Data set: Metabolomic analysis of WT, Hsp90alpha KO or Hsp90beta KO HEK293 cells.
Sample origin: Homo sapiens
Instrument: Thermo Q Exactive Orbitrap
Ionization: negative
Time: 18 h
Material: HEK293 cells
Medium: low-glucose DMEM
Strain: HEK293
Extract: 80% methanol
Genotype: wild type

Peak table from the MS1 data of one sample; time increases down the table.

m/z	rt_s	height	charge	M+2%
507.091	527	5.5e4	-	-
146.036	527	5.2e4	-	-
407.060	527	5.0e4	-	-
391.067	527	4.8e4	-	-
328.115	527	3.8e4	-	-
178.977	527	3.7e4	-	-
88.012	527	3.4e4	-	-
163.004	527	3.3e4	-	-
135.945	527	3.2e4	-	-
204.004	529	2.6e5	-	-
144.030	529	2.1e5	-	-
420.059	529	1.3e5	1	-
392.168	529	1.2e5	-	-
234.976	529	5.1e4	-	-
400.146	529	4.0e4	-	-
304.035	530	2.2e5	-	-
157.037	530	1.9e5	-	-
143.021	530	5.5e4	-	-
178.015	530	3.5e4	-	-
397.084	530	3.4e4	-	-
344.073	531	2.7e5	-	-
218.006	531	1.4e5	-	-
310.052	531	1.2e5	-	-
386.038	531	1.0e5	-	-
250.031	531	5.8e4	-	-
202.987	532	1.1e5	-	-
284.052	532	1.0e5	-	-
288.057	532	6.2e4	-	-
502.062	532	4.8e4	-	-
370.060	532	4.2e4	-	-
426.076	532	3.6e4	-	-
274.104	532	3.5e4	-	-
202.026	534	1.1e5	-	-
304.090	534	5.9e4	-	-
220.996	534	5.5e4	-	-
150.019	534	5.1e4	-	-
320.028	535	3.9e4	-	-
475.204	535	3.8e4	-	-
285.026	535	3.2e4	-	-
219.007	535	3.0e4	-	-
176.002	535	3.0e4	-	-
174.992	536	2.4e5	-	-
189.041	536	1.3e5	-	-
334.145	536	6.9e4	-	-
187.010	536	5.3e4	-	-
132.067	536	5.0e4	-	-
366.055	536	4.9e4	-	-
168.078	538	1.5e5	-	-
203.023	538	1.4e5	-	-
360.092	538	6.4e4	-	-
215.067	538	4.3e4	-	-
140.024	538	3.3e4	-	-
150.023	538	3.1e4	-	-
228.205	538	3.0e4	-	-
233.078	539	9.6e4	-	-
132.982	539	5.5e4	-	-
176.981	539	4.7e4	-	-
158.034	539	3.7e4	-	-
284.030	539	3.3e4	-	-
299.006	540	4.1e5	-	-
114.031	540	9.2e4	-	-
359.015	540	5.6e4	-	-
255.096	540	5.0e4	-	-
158.910	540	4.2e4	-	-
140.010	540	4.0e4	-	-
193.013	540	3.9e4	-	-
326.072	540	3.8e4	-	-
239.040	541	3.7e5	-	-
102.056	541	3.1e5	-	-
173.093	541	2.9e5	-	-
186.113	541	2.1e5	1	-
365.031	541	7.4e4	-	-
214.996	541	6.9e4	-	-
315.026	541	6.1e4	-	-
397.029	541	5.4e4	-	-
252.085	541	5.1e4	-	-
222.065	541	4.2e4	-	-
236.992	541	4.0e4	-	-
337.063	541	3.7e4	-	-
97.004	541	3.4e4	-	-
242.014	541	3.2e4	-	-
312.107	541	3.2e4	-	-
155.046	543	3.7e5	1	-
283.029	543	1.9e5	-	-
321.043	543	1.2e5	-	-
192.958	543	9.6e4	-	-
253.093	543	7.3e4	-	-
374.992	543	6.0e4	-	-
279.099	543	4.4e4	-	-
289.069	543	3.4e4	-	-
441.018	543	3.0e4	-	-
195.044	544	3.5e5	-	-
225.066	544	1.7e5	-	-
145.062	544	1.3e5	-	-
186.088	544	1.3e5	-	-
313.114	544	6.8e4	-	-
256.996	544	5.6e4	-	-
192.034	545	2.1e5	-	-
328.125	545	1.8e5	-	-
250.087	545	1.4e5	-	-
238.093	545	9.4e4	-	-
247.113	545	7.4e4	-	-
310.114	545	6.6e4	-	-
219.977	545	5.3e4	-	-
376.118	545	4.6e4	-	-
362.146	545	4.5e4	-	-
346.044	545	4.5e4	-	-
274.037	545	4.4e4	-	-
134.895	545	4.2e4	-	-
371.136	545	4.0e4	-	-
200.174	545	3.2e4	-	-
381.009	546	1.4e5	-	-
305.023	546	1.2e5	-	-
277.047	546	7.4e4	-	-
246.109	546	6.7e4	-	-
274.962	546	5.0e4	-	-
345.077	546	4.0e4	-	-
103.015	546	3.8e4	-	-
329.116	546	3.5e4	-	-
189.096	546	3.0e4	-	-
153.019	548	3.8e4	-	-
338.999	548	3.1e4	-	-
156.991	549	1.3e5	-	-
173.057	549	1.2e5	-	-
323.096	549	8.5e4	-	-
300.009	549	4.2e4	-	-
323.082	549	4.0e4	-	-
239.029	549	3.8e4	-	-
77.015	549	3.2e4	-	-
111.045	549	3.0e4	-	-
241.093	550	3.2e5	1	-
244.113	550	2.3e5	-	-
113.036	550	1.6e5	-	-
339.105	550	7.2e4	-	-
377.123	550	6.5e4	-	-
102.028	550	3.6e4	-	-
194.956	550	3.1e4	-	-
269.249	550	3.0e4	-	-
142.020	552	2.3e5	-	-
218.052	552	1.1e5	-	-
205.083	552	8.2e4	-	-
166.054	552	5.7e4	-	-
419.091	552	5.2e4	-	-
487.099	552	3.8e4	-	-
236.060	552	3.7e4	-	-
481.082	552	3.6e4	-	-
468.092	552	3.5e4	-	-
227.077	552	3.5e4	-	-
388.131	553	3.6e5	1	-
386.124	553	1.2e5	-	-
547.122	553	7.9e4	-	-
387.128	553	6.6e4	-	-
470.134	553	6.2e4	-	-
441.073	553	5.9e4	-	-
405.097	553	5.8e4	-	-
204.971	553	4.4e4	-	-
374.113	553	4.1e4	-	-
149.061	553	3.5e4	-	-
224.023	553	3.2e4	-	-
387.026	553	3.2e4	-	-
242.078	553	3.1e4	-	-
101.036	553	3.0e4	-	-
465.117	554	2.5e5	1	-
99.006	554	1.8e5	-	-
163.051	554	3.3e4	-	-
369.099	555	7.5e4	-	-
446.110	555	6.1e4	-	-
463.012	555	4.6e4	-	-
172.958	555	3.5e4	-	-
175.072	557	2.5e5	-	-
89.027	557	4.8e4	-	-
209.077	557	3.3e4	-	-
346.118	558	2.1e5	1	-
181.010	558	1.2e5	-	-
206.067	558	6.7e4	-	-
227.104	558	3.8e4	-	-
570.145	558	3.2e4	-	-
98.967	558	3.1e4	-	-
152.996	559	1.2e5	-	-
352.105	559	4.1e4	-	-
186.021	559	4.0e4	-	-
263.031	559	3.5e4	-	-
257.076	559	3.4e4	-	-
194.989	559	3.3e4	-	-
100.040	559	3.2e4	-	-
143.991	560	1.2e5	-	-
351.067	560	7.3e4	-	-
204.031	560	5.0e4	-	-
169.098	560	4.3e4	-	-
141.011	560	3.8e4	-	-
248.021	560	3.4e4	-	-
133.041	560	3.2e4	-	-
328.045	562	2.0e5	-	-
322.028	562	1.3e5	-	-
232.094	562	1.1e5	-	-
249.016	562	1.1e5	-	-
404.031	562	9.2e4	-	-
246.981	562	8.0e4	-	-
306.050	562	7.1e4	-	-
263.012	562	6.1e4	-	-
